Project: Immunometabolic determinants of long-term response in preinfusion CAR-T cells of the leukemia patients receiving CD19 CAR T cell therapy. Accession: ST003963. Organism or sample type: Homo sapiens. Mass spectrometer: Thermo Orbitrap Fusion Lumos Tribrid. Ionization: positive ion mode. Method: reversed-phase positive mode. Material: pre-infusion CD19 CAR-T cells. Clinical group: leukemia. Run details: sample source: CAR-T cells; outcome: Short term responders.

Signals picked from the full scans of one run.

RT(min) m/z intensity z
1.73 213.0797 3.1e5 -
1.73 424.0152 2.8e5 -
1.73 428.0366 2.8e5 -
1.73 205.9809 2.6e5 -
1.73 129.0182 2.5e5 -
1.73 459.0099 2.5e5 -
1.73 216.0329 2.4e5 -
1.73 296.9841 2.1e5 -
1.73 150.0479 2.1e5 -
1.73 223.9917 2.0e5 -
1.73 469.0124 2.0e5 -
1.73 545.0072 1.9e5 -
1.74 133.0433 3.5e5 -
1.74 265.0343 2.7e5 -
1.74 112.0139 2.1e5 -
1.74 503.9813 1.8e5 -
1.74 663.9585 1.6e5 -
1.74 445.0171 1.5e5 -
1.74 543.9014 1.5e5 -
1.75 216.0903 2.0e5 -
1.75 446.9322 1.6e5 -
1.76 137.1324 9.3e5 -
1.76 295.9765 8.7e5 -
1.76 210.0609 2.3e5 -
1.76 125.0557 2.2e5 -
1.76 285.9477 1.6e5 -
1.77 130.0498 7.1e5 -
1.77 215.0162 6.5e5 -
1.77 348.9557 2.1e5 -
1.77 538.1635 1.5e5 -
1.79 137.1324 9.3e5 -
1.79 303.9580 2.6e5 -
1.79 138.1358 2.2e5 -
1.81 178.2844 3.0e5 -
1.81 371.1366 1.7e5 -
1.83 135.9453 7.4e5 -
1.83 462.1467 3.8e5 -
1.84 386.0471 3.8e5 -
1.84 152.0568 3.4e5 -
1.85 113.0345 8.1e5 -
1.85 355.0956 1.5e5 -
1.86 114.0549 6.6e5 -
1.86 204.1230 2.2e5 -
1.86 355.0440 1.5e5 -
1.87 129.0658 6.7e5 -
1.87 126.0549 5.7e5 -
1.87 111.0552 4.9e5 -
1.87 127.0753 3.8e5 -
1.87 165.0658 2.0e5 -
1.87 199.1329 1.6e5 -
1.88 126.1365 1.3e6 -
1.88 125.0363 5.6e5 -
1.88 201.0870 1.6e5 -
1.88 227.2008 1.6e5 -
1.89 150.0584 2.4e5 -
1.89 142.9481 1.5e5 -
1.90 136.0215 1.8e5 -
1.90 149.0961 1.6e5 -
1.91 131.0523 5.7e5 -
1.91 169.0971 2.2e5 -
1.91 371.0365 2.1e5 -
1.92 135.9453 9.1e5 -
1.92 349.0545 6.8e5 -
1.93 130.0498 7.4e5 -
1.93 138.0660 1.8e5 -
1.93 132.1212 1.7e5 -
1.95 107.0855 3.2e5 -
1.95 153.0659 3.1e5 -
1.96 137.1325 1.0e6 -
1.96 124.0393 7.1e5 -
1.96 125.0363 5.5e5 -
1.96 330.0731 3.3e5 -
1.96 178.2866 2.1e5 -
1.97 140.0705 1.6e5 -
1.98 116.9661 6.2e5 -
1.99 135.9453 9.8e5 -
2.00 125.0363 5.8e5 -
2.00 371.0658 1.5e5 -
2.01 129.1273 3.1e5 -
2.02 118.9426 7.5e5 -
2.03 159.0277 6.9e5 -
2.03 125.0709 3.5e5 -
2.05 132.0369 5.7e5 -
2.05 185.0922 3.8e5 -
2.06 169.0607 2.8e5 -
2.06 133.0426 1.9e5 -
2.06 202.0880 1.7e5 -
2.07 529.0354 2.9e5 -
2.07 473.4412 2.9e5 1
2.07 341.0522 1.5e5 -
2.07 226.0598 1.5e5 -
2.08 141.0151 1.0e6 1
2.08 241.0234 8.7e5 -
2.08 415.0936 6.6e5 -
2.08 431.0585 5.9e5 -
2.08 151.0540 5.2e5 -
2.08 139.0753 4.6e5 -
2.08 130.0244 4.4e5 -
2.08 296.9842 4.4e5 -
2.08 113.0596 4.1e5 -
2.08 292.0054 3.1e5 -
2.08 123.1168 3.1e5 -
2.08 265.0343 2.9e5 -
2.08 267.0230 2.8e5 -
2.08 114.0264 2.6e5 -
2.08 205.9809 2.2e5 -
2.08 223.9917 1.8e5 -
2.08 449.0321 1.7e5 -
2.08 545.0073 1.6e5 -
2.08 469.0122 1.5e5 -
2.09 137.1324 1.2e6 -
2.09 295.9765 1.0e6 -
2.09 132.0370 9.6e5 -
2.09 447.0300 9.0e5 -
2.09 131.0306 8.1e5 -
2.09 417.0696 7.6e5 1
2.09 140.0088 5.3e5 -
2.09 437.0282 4.4e5 -
2.09 113.0202 3.2e5 -
2.09 437.0753 2.5e5 -
2.09 216.0329 2.1e5 -
2.09 415.0804 1.8e5 -
2.09 355.0958 1.5e5 -
2.10 197.0594 1.1e6 1
2.10 179.0489 1.0e6 1
2.10 131.0308 7.8e5 -
2.10 402.0331 5.7e5 -
2.10 160.0319 5.6e5 -
2.10 235.0154 3.5e5 -
2.10 133.0433 3.0e5 -
2.10 142.0214 2.3e5 -
2.10 627.1103 2.3e5 -
2.10 112.0139 2.1e5 -
2.10 459.0099 2.0e5 -
2.10 424.0151 1.8e5 -
2.10 213.0798 1.6e5 -
2.11 446.0231 1.3e6 -
2.11 218.0351 5.2e5 -
2.11 130.0245 3.9e5 -
2.11 281.0119 3.8e5 -
2.11 210.0609 2.0e5 -
2.11 303.9580 2.0e5 -
2.11 453.0402 1.8e5 -
2.12 113.0345 9.2e5 -
2.12 118.9426 8.1e5 -
2.12 215.0162 4.9e5 -
2.12 129.0182 2.6e5 -
2.12 150.0479 1.8e5 -
2.12 309.9923 1.6e5 -
2.13 130.0498 7.5e5 -
2.14 371.0656 1.7e5 -
2.15 178.2849 3.4e5 -
2.16 137.1324 1.1e6 -
2.18 224.0682 3.3e5 -
2.20 114.0549 6.8e5 1
2.20 131.0523 4.9e5 -
2.20 521.1370 3.4e5 -
2.21 179.1068 1.8e5 -
2.21 202.0886 1.6e5 -
2.22 135.9453 1.1e6 -
2.22 137.1324 1.1e6 -
2.23 124.0393 6.3e5 -
2.24 127.0753 3.6e5 -
2.24 134.9868 2.3e5 -
2.26 118.9426 8.5e5 -
2.26 116.9661 7.2e5 -
2.26 371.0792 3.8e5 -
2.26 187.1078 3.5e5 -
2.26 163.1328 1.6e5 -
2.27 178.2856 3.7e5 -
2.28 113.1072 6.8e5 -
2.28 125.9862 4.0e5 -
2.29 113.0345 8.6e5 -
2.29 375.0776 3.6e5 -
2.29 123.1168 3.4e5 -
2.29 355.0440 1.5e5 -
2.30 137.1324 1.2e6 -
2.30 125.0363 6.0e5 -
2.30 242.2016 2.7e5 -
2.30 113.0960 2.2e5 -
2.30 138.0661 1.5e5 -
2.31 118.9426 8.6e5 -
2.31 115.0753 2.7e5 -
2.32 135.9453 1.1e6 -
2.33 227.0399 2.3e5 -
2.33 154.1308 1.9e5 -
2.33 140.0704 1.8e5 -
2.34 360.0282 1.5e5 -
2.35 137.1324 1.2e6 -
2.35 504.1082 2.0e5 -
2.35 129.0542 1.7e5 -
2.36 114.0549 6.5e5 -
2.36 127.1117 2.4e5 -
2.36 594.1583 1.8e5 -
2.36 172.9522 1.7e5 -
2.37 200.9724 3.9e5 -
2.37 333.0609 1.5e5 -
2.38 124.0586 1.8e5 -
2.39 224.0682 3.7e5 -
2.40 137.1324 1.1e6 -
2.42 116.9661 7.5e5 -
2.42 125.9862 3.6e5 -
2.42 123.1168 3.2e5 -
2.42 188.0920 1.8e5 -
2.43 135.9453 1.1e6 -
2.43 118.9426 9.7e5 -
2.45 519.1388 9.9e5 -
2.45 124.0393 7.4e5 -
2.45 503.1076 4.1e5 -
2.46 202.0885 1.7e5 -
2.46 144.0849 1.6e5 -
2.47 140.0704 1.6e5 -
2.48 213.9226 2.0e5 -
2.49 135.9453 1.1e6 -
2.49 127.0752 2.9e5 -
2.49 178.2824 2.6e5 -
2.54 137.1324 1.2e6 -
2.54 114.0549 6.2e5 -
2.54 131.0523 4.6e5 -
2.54 139.0501 4.0e5 -
2.54 184.9856 1.6e5 -
2.55 123.1168 3.4e5 -
2.55 127.0753 3.0e5 -
2.55 156.0655 2.4e5 -
2.55 277.1798 1.5e5 -
2.56 113.1073 6.9e5 -
2.57 145.0680 6.3e5 -
2.57 138.0661 1.7e5 -
2.57 202.0877 1.5e5 -
2.57 137.1324 1.1e6 -
2.57 130.0498 6.8e5 -
2.60 135.9453 1.0e6 -
2.60 116.9661 7.7e5 -
2.60 184.9695 1.9e5 -
2.62 126.0549 5.4e5 -
2.62 321.2277 3.0e5 -
2.63 130.0498 7.0e5 -
2.63 355.0960 1.6e5 -
2.63 202.0887 1.5e5 -
2.64 105.0484 1.1e6 -
2.64 266.9983 2.3e5 -
2.65 137.1324 1.2e6 -
2.65 301.0588 7.3e5 -
2.65 226.0426 3.3e5 -
2.66 289.0750 6.0e5 -
2.66 181.0261 5.8e5 -
2.66 139.0501 4.5e5 -
2.66 131.0522 3.7e5 -
2.66 284.0304 2.3e5 -
2.66 258.9828 2.0e5 -
2.66 333.9990 1.5e5 -
2.67 473.4411 3.0e5 -
2.67 121.0648 2.0e5 -
2.67 305.0405 1.7e5 -
2.68 298.0228 1.7e5 -
2.68 184.0277 1.6e5 -
2.68 388.1283 1.5e5 -
2.69 316.0329 8.1e5 -
2.69 224.0682 3.2e5 -
2.69 344.0275 1.8e5 -
2.69 218.0049 1.7e5 -
2.69 247.2264 1.7e5 -
2.69 235.9922 1.6e5 -
2.69 223.9883 1.5e5 -
2.70 420.0739 9.1e5 1
2.70 103.0359 8.0e5 -
2.70 167.0228 7.8e5 -
2.70 267.0801 6.6e5 -
2.70 202.9967 6.2e5 -
2.70 145.0410 6.1e5 1
2.70 178.2841 3.8e5 -
2.70 239.9867 3.8e5 -
2.70 287.0793 3.4e5 -
2.70 211.9916 3.2e5 -
2.70 305.0902 2.5e5 -
2.70 194.9889 2.3e5 -
2.70 367.0457 2.2e5 -
2.70 117.0546 2.1e5 -
2.70 204.9732 1.5e5 -
2.71 283.0481 4.1e5 -
2.71 183.0383 3.5e5 -
2.71 331.0022 2.2e5 -
2.72 222.9839 1.0e6 -
2.72 201.9906 4.8e5 -
2.72 221.9761 3.6e5 -
2.72 197.0271 2.4e5 -
2.73 299.0302 1.3e6 -
2.73 307.0381 7.9e5 -
2.73 129.0658 6.0e5 -
2.73 405.1095 5.8e5 1
2.73 131.0523 4.4e5 -
2.73 381.0345 3.6e5 -
2.73 202.0325 3.2e5 -
2.73 395.9989 3.0e5 -
2.73 161.0058 1.9e5 -
2.73 212.9549 1.7e5 -
2.73 311.0569 1.5e5 -
2.74 179.0166 7.3e5 -
2.74 126.1365 5.9e5 -
2.74 185.0339 4.9e5 -
2.74 207.0114 3.9e5 -
2.74 202.0007 3.8e5 -
2.74 191.0340 3.6e5 -
2.75 165.0546 5.9e5 1
2.75 211.0331 2.7e5 -
2.75 137.0790 1.9e5 -
2.76 137.1324 1.2e6 -
2.76 136.0756 6.0e5 -
2.76 123.0441 3.8e5 -
2.76 147.0441 1.8e5 -
2.77 137.0709 2.1e5 -
2.77 159.0652 2.0e5 -
2.77 116.1069 2.0e5 -
2.77 274.9551 1.9e5 -
2.78 126.0549 5.9e5 -
2.78 129.1022 3.5e5 -
2.78 111.1168 2.0e5 -
2.79 322.0769 2.7e5 -
2.80 135.9453 1.1e6 -
2.81 116.9661 8.5e5 -
2.81 125.0363 5.5e5 -
2.82 124.0393 7.3e5 -
2.83 359.0286 4.1e5 -
2.84 113.0345 9.4e5 -
2.84 178.2849 3.0e5 -
2.87 269.9779 2.4e5 -
2.88 118.9426 9.8e5 -
2.88 376.0958 2.0e5 -
2.89 113.9636 5.5e5 -
2.89 139.0501 4.0e5 -
2.89 136.9531 3.9e5 -
2.89 355.0959 1.5e5 -
2.90 178.2821 1.9e5 -
2.91 137.1324 1.2e6 -
2.91 135.9453 1.1e6 -
2.91 112.0392 2.7e5 -
2.92 129.0658 5.9e5 -
2.92 228.2224 2.3e5 -
2.94 135.9453 1.2e6 -
2.95 113.9636 6.1e5 -
2.95 577.1262 1.7e5 -
2.96 113.1072 6.2e5 -
2.97 430.0893 2.5e5 -
2.99 127.0753 3.4e5 -
2.99 224.0680 2.3e5 -
2.99 146.9376 1.7e5 -
3.00 125.0363 5.6e5 -
3.00 113.0709 3.9e5 -
3.01 137.1324 1.1e6 -
3.01 126.0549 5.3e5 -
3.02 114.0549 5.8e5 -
3.02 131.0523 4.3e5 -
3.02 155.0451 1.8e5 -
3.02 463.1473 1.5e5 -
3.03 145.0496 5.6e5 -
3.03 635.1410 1.6e5 -
3.04 308.0819 5.5e5 2
3.04 322.0770 3.0e5 -
3.04 344.0593 1.6e5 -
3.05 132.1018 1.1e6 -
3.05 118.9426 1.0e6 -
3.05 613.1589 9.0e5 -
3.05 130.0498 7.3e5 -
3.06 178.2837 3.7e5 -
3.06 371.1369 2.1e5 -
3.06 140.0706 1.6e5 -
3.07 227.0223 1.4e6 -
3.07 137.1324 1.2e6 -
3.07 129.0658 5.7e5 -
3.07 136.9531 3.8e5 -
3.08 358.0676 9.3e5 -
3.08 359.0643 3.5e5 -
3.08 614.1616 2.6e5 1
3.08 484.1168 2.0e5 -
3.08 448.1182 1.9e5 -
3.09 155.0815 5.8e5 -
3.10 109.1011 5.1e5 -
3.11 270.9753 1.8e5 -
3.11 202.0885 1.5e5 -
3.12 144.9612 2.0e5 -
3.13 135.9453 1.2e6 -
3.13 125.9862 3.4e5 -
3.15 113.1072 6.6e5 -
3.16 145.1336 2.7e5 -
3.16 188.0802 2.2e5 -
3.17 113.0345 7.3e5 -
3.17 124.0756 5.7e5 -
3.17 303.2174 1.6e5 -
3.18 207.0315 2.7e5 -
3.19 110.0600 5.7e5 -
3.19 232.0560 2.2e5 -
3.19 244.0494 2.0e5 -
3.20 137.1324 1.2e6 -
3.20 128.0706 3.7e5 -
3.20 192.0631 1.8e5 -
3.21 126.0549 5.5e5 -
3.21 287.0083 4.4e5 -
3.21 226.0477 2.2e5 -
3.21 189.0893 1.6e5 -
3.21 268.0296 1.6e5 -
